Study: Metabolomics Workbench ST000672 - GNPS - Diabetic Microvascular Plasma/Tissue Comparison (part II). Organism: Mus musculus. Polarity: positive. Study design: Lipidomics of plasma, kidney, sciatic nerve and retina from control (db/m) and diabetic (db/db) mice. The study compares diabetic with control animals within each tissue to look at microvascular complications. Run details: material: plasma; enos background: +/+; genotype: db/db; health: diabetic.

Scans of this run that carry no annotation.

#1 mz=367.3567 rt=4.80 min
57.0738 16
88.1127 36
223.2090 12
225.1553 15
266.1622 13
279.1012 45
280.0985 52
280.2032 13
349.3502 41
367.3532 100

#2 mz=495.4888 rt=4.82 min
59.0638 11
102.1285 6
327.9567 4
372.9825 3
373.9923 5
413.2639 100
435.3245 4
437.3854 5
478.4317 5
495.4907 26

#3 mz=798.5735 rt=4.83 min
149.0224 8
167.0342 3
184.0733 21
261.1457 2
279.1580 3
391.2855 34
408.3126 2
739.4731 1
780.5540 65
798.5641 100

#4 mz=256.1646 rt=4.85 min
59.0570 9
69.9605 4
89.0612 5
105.0395 20
113.9531 9
127.0892 14
133.0858 17
154.9758 23
163.0765 42
239.1472 100

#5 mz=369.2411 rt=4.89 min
88.1169 13
181.0819 16
223.1059 9
257.1187 45
313.1846 55
324.3262 100
327.0718 12
327.2977 7
351.3022 11
352.1863 22

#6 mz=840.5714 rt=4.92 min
184.0728 15
639.4979 1
693.4197 1
752.4830 4
780.4846 1
781.4998 2
804.5424 3
806.5709 10
822.5642 22
840.5674 100

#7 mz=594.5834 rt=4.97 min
88.1137 22
100.1147 6
104.1080 4
184.0743 16
479.3831 3
507.3028 3
576.4451 9
577.3431 3
577.4664 4
594.5820 100

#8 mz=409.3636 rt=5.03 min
149.0239 100
150.0290 43
167.0350 13
168.0388 11
262.1484 7
279.1637 6
280.1646 15
391.3612 8
392.2883 75
409.3633 62

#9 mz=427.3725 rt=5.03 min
165.0911 23
217.1254 11
221.1540 37
233.1542 100
300.1789 12
369.2159 7
371.2603 29
385.3571 8
409.3773 17
410.4037 12

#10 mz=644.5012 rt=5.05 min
89.0629 2
133.0863 6
177.1106 6
368.2281 3
439.3747 2
459.2770 16
459.3023 1
644.4918 100

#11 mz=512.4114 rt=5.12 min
88.1130 10
133.0851 9
177.1149 4
327.2037 29
391.3651 5
421.3568 6
477.4366 3
477.4751 4
495.4096 3
512.4094 100

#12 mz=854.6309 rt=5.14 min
184.0716 6
575.5037 23
576.5063 28
577.5078 100
577.6397 1
751.5247 2
795.4969 2
796.5662 1
837.5408 23
854.6307 29

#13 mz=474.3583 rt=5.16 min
95.0481 4
123.0459 11
159.0773 10
173.0960 31
201.0911 43
271.0016 11
331.0552 9
414.2716 8
457.3304 22
474.3563 100

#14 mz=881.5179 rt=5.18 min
283.0188 5
490.3829 2
491.4062 3
602.5311 5
603.5137 4
604.5388 6
621.4907 6
823.5969 3
864.5566 3
881.5247 100

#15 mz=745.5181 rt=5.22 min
184.0729 3
713.4871 100
745.5223 32

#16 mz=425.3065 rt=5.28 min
239.1458 6
240.1551 6
245.1508 10
313.1795 6
351.2455 5
352.3573 12
368.2425 49
369.2433 30
408.3549 17
425.3045 100

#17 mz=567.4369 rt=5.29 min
59.0625 100
88.1131 14
89.1180 23
184.0744 27
225.0079 12
507.2289 24
507.3100 18
507.3744 37
549.4812 19
550.3410 32

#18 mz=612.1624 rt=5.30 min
88.1129 6
207.0346 26
223.0649 23
281.0540 85
297.0868 55
355.0713 100
373.0911 5
577.4944 5
595.1255 7
595.1550 12

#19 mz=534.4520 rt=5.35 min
88.0744 5
88.1136 67
143.1574 5
325.3152 5
397.0394 14
439.1187 8
474.2807 6
517.2338 6
517.3409 4
534.4482 100

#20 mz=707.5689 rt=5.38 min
184.0722 3
317.1617 2
317.2003 1
413.2593 2
494.4728 1
494.4929 3
507.3773 1
524.5017 15
648.4900 27
707.5659 100

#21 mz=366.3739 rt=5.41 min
69.0713 4
88.1126 14
111.0827 4
181.0681 4
201.0530 5
223.1099 3
279.0966 38
331.3361 3
349.3442 14
366.3746 100

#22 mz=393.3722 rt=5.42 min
71.0888 7
149.0231 100
150.0272 93
151.0273 64
167.0326 12
168.0353 15
169.0389 7
280.1599 10
281.1678 10
393.3685 13

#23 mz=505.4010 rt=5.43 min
59.0621 13
150.0260 3
167.0706 7
209.0778 3
219.1308 3
422.2109 11
445.3679 7
470.3807 4
487.3763 8
505.4022 100

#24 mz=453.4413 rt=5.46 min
59.0662 4
88.1112 6
95.0838 4
102.1239 4
187.0368 32
313.2070 7
393.3740 6
417.3757 15
420.3635 10
435.3812 100

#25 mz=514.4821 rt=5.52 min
59.0671 3
88.1142 42
97.1026 2
133.0853 2
413.2598 6
422.4643 2
454.3807 7
454.4002 2
497.4599 5
514.4781 100

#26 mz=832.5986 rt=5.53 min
184.0731 15
649.5252 1
772.5405 1
773.5101 2
774.5602 7
774.5974 2
796.5771 2
798.6044 12
814.5981 16
832.5925 100

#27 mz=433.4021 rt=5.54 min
85.1035 2
88.1114 1
127.0738 1
127.1454 1
149.0219 5
163.0703 1
350.1691 2
433.3979 100

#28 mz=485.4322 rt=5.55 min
59.0631 100
165.0997 18
467.3468 51

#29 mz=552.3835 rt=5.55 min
119.0864 40
227.1059 23
283.1703 6
305.1527 20
345.1844 45
361.2178 23
401.2450 11
423.2332 19
479.2923 20
552.3815 100

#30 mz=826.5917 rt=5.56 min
146.9819 4
184.0730 14
621.4883 7
643.4692 100
767.4634 92
808.5786 55

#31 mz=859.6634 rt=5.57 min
184.0710 10
283.0182 7
413.2635 12
469.3248 6
577.5137 4
599.4965 2
801.5603 2
801.5970 3
856.8394 2
859.6625 100

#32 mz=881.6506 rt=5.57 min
184.0759 6
603.5361 19
604.5382 73
698.5763 16
780.5502 12
780.5738 6
822.5438 7
822.5771 19
864.5599 7
881.6414 100

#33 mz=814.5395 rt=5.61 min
184.0707 13
631.4612 7
651.4427 3
755.4431 5
755.4711 7
756.5532 32
767.4613 2
796.5744 3
802.5341 16
814.5408 100

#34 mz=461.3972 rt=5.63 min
119.0883 3
149.0218 3
165.0921 3
177.0844 3
277.2035 3
373.3158 3
373.3445 4
378.2448 4
429.3755 25
461.3965 100

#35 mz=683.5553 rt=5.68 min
59.0635 14
293.1426 3
545.2746 1
665.5103 6
666.4373 5
683.5538 100

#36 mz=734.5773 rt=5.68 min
184.0750 30
186.0732 9
264.2701 8
282.2741 12
300.2976 7
536.5021 13
554.5101 20
554.5272 29
572.5211 100
716.5397 16

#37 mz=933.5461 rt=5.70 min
263.0519 2
283.0201 4
286.9966 3
627.5316 7
628.5405 13
656.5649 2
673.5118 5
845.5222 2
880.2998 2
933.5405 100

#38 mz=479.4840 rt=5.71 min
59.0595 2
88.0812 3
88.1129 100
89.1148 26
109.0974 2
391.2755 2
419.3354 4
461.3796 5
461.4726 3
479.4855 25

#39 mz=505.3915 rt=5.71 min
59.0667 15
151.0779 10
165.0950 16
167.0705 34
203.1126 8
209.0839 21
427.3532 25
445.3659 32
487.3839 61
505.3968 100

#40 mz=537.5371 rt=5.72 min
59.0619 100
59.0690 20
146.1607 15
349.2202 23
438.2422 34
502.4871 64
505.4306 37
519.4775 28
519.5226 62
520.4820 37

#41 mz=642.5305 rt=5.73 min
261.2242 10
313.2742 43
335.2582 25
369.3474 8
467.3699 64
467.4003 8
507.4050 66
589.4694 8
591.4944 47
642.5378 100

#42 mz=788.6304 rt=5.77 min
184.0734 21
313.2716 2
339.2914 2
577.5164 4
595.5139 1
599.4814 1
647.5026 1
730.5352 24
770.6143 1
788.6205 100

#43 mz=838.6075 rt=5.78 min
184.0731 13
780.5535 100
838.6059 24

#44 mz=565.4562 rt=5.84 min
59.0635 31
102.1257 8
184.0954 8
429.3653 21
489.3933 22
565.4478 100

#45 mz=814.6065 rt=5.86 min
184.0734 16
631.4708 3
755.4605 2
756.5535 100
780.5441 2
780.5697 1
781.5540 4
814.6056 21

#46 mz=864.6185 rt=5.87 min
184.0739 22
524.3004 1
780.5614 2
781.5183 2
781.5494 3
802.5375 1
804.5186 2
805.4029 1
806.5711 100
861.8436 1

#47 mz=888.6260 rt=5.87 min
184.0747 10
342.3069 2
627.5364 2
628.5381 15
757.5522 1
803.5474 2
830.5728 100
871.3633 3
871.3919 7
888.6254 14

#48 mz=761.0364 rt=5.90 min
184.0729 13
444.2173 3
478.3288 5
502.4909 3
524.3170 8
597.4927 3
632.9183 4
682.4496 4
703.5704 13
761.0364 100

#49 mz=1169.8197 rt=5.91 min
184.0738 10
756.5555 17
757.5568 9
778.5401 23
779.5327 14
780.5515 89
781.5547 17
802.5355 53
803.5405 35
1169.8094 100

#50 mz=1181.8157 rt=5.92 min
619.4635 5
743.4546 8
744.4767 8
778.5340 6
780.5557 43
781.5541 22
802.5349 82
803.5367 45
804.5524 11
1181.8163 100

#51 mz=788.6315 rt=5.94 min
184.0737 19
599.5047 1
603.5386 1
605.4974 1
647.5049 11
729.4998 1
730.5397 1
770.6163 1
780.5533 16
788.6238 100

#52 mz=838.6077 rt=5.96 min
184.0738 13
780.5538 100
838.6060 21

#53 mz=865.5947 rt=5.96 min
184.0737 15
185.0769 2
782.5669 7
805.5537 1
806.5681 7
807.5722 100
865.6016 53

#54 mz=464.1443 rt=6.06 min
147.0658 10
149.0630 6
325.9978 10
326.9860 13
341.0145 9
342.0219 14
343.0164 88
431.0882 70
447.1194 100
464.1454 47

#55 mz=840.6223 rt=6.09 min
184.0743 14
782.5720 100
840.6151 31

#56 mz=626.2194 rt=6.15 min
223.0631 20
267.0031 28
281.0530 26
297.0822 19
341.0158 18
355.0686 78
371.1017 100
429.0939 21
445.1203 53
626.2128 93

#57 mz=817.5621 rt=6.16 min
184.0730 29
550.3295 3
645.4832 16
759.5737 38
769.4772 16
806.5703 100
807.5711 27
808.5715 8
809.5763 6
810.5936 4

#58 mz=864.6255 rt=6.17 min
184.0736 11
806.5696 100
864.6229 18

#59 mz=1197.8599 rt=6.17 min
184.0727 12
782.5728 49
783.5734 27
806.5698 100
807.5726 75
808.5686 14
828.5474 9
829.5508 12
830.5445 4
1197.8440 24

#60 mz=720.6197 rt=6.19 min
125.0010 3
184.0736 100
185.0766 43
186.0780 33
187.0807 5
579.5361 2
702.5905 4
